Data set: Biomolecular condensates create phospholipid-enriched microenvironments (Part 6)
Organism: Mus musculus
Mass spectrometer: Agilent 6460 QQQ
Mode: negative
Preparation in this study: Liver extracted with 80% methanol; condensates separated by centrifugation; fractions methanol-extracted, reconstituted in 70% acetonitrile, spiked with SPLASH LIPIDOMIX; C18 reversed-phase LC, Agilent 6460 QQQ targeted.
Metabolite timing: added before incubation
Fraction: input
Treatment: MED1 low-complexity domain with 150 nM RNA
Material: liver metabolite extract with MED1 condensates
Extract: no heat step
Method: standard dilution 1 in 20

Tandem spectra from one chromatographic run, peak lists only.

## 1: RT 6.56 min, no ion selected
Mz <- c(288.290)
relInt <- c(100)

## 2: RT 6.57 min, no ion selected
Mz <- c(241.200)
relInt <- c(100)

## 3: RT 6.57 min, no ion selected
Mz <- c(241.000)
relInt <- c(100)

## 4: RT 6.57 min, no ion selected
Mz <- c(255.200)
relInt <- c(100)

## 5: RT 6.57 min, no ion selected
Mz <- c(255.200)
relInt <- c(100)

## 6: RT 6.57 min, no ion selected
Mz <- c(255.200)
relInt <- c(100)

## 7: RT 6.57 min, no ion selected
Mz <- c(255.200)
relInt <- c(100)

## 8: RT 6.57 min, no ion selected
Mz <- c(288.290)
relInt <- c(100)

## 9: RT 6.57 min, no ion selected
Mz <- c(241.200)
relInt <- c(100)

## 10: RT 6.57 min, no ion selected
Mz <- c(241.000)
relInt <- c(100)

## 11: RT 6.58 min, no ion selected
Mz <- c(255.200)
relInt <- c(100)

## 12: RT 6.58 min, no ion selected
Mz <- c(255.200)
relInt <- c(100)

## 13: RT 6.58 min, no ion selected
Mz <- c(255.200)
relInt <- c(100)

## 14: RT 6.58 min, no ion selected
Mz <- c(255.200)
relInt <- c(100)

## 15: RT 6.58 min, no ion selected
Mz <- c(288.290)
relInt <- c(100)

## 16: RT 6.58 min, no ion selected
Mz <- c(241.200)
relInt <- c(100)

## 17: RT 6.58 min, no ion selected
Mz <- c(241.000)
relInt <- c(100)

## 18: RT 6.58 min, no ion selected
Mz <- c(255.200)
relInt <- c(100)

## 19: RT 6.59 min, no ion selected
Mz <- c(255.200)
relInt <- c(100)

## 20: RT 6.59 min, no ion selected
Mz <- c(255.200)
relInt <- c(100)

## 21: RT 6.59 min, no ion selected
Mz <- c(255.200)
relInt <- c(100)

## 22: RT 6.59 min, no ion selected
Mz <- c(288.290)
relInt <- c(100)

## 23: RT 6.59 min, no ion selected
Mz <- c(241.200)
relInt <- c(100)

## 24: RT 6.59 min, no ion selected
Mz <- c(241.000)
relInt <- c(100)

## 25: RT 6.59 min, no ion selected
Mz <- c(255.200)
relInt <- c(100)

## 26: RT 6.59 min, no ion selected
Mz <- c(255.200)
relInt <- c(100)

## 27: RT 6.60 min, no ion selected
Mz <- c(255.200)
relInt <- c(100)

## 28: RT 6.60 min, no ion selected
Mz <- c(255.200)
relInt <- c(100)

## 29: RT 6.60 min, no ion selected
Mz <- c(288.290)
relInt <- c(100)

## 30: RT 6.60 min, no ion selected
Mz <- c(241.200)
relInt <- c(100)

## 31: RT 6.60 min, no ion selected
Mz <- c(241.000)
relInt <- c(100)

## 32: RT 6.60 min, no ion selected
Mz <- c(255.200)
relInt <- c(100)

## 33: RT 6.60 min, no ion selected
Mz <- c(255.200)
relInt <- c(100)

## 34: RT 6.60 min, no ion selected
Mz <- c(255.200)
relInt <- c(100)

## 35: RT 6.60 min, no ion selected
Mz <- c(255.200)
relInt <- c(100)

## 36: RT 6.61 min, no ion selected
Mz <- c(288.290)
relInt <- c(100)

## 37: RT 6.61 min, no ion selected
Mz <- c(241.200)
relInt <- c(100)

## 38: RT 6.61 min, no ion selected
Mz <- c(241.000)
relInt <- c(100)

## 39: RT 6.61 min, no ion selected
Mz <- c(255.200)
relInt <- c(100)

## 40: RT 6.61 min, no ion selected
Mz <- c(255.200)
relInt <- c(100)
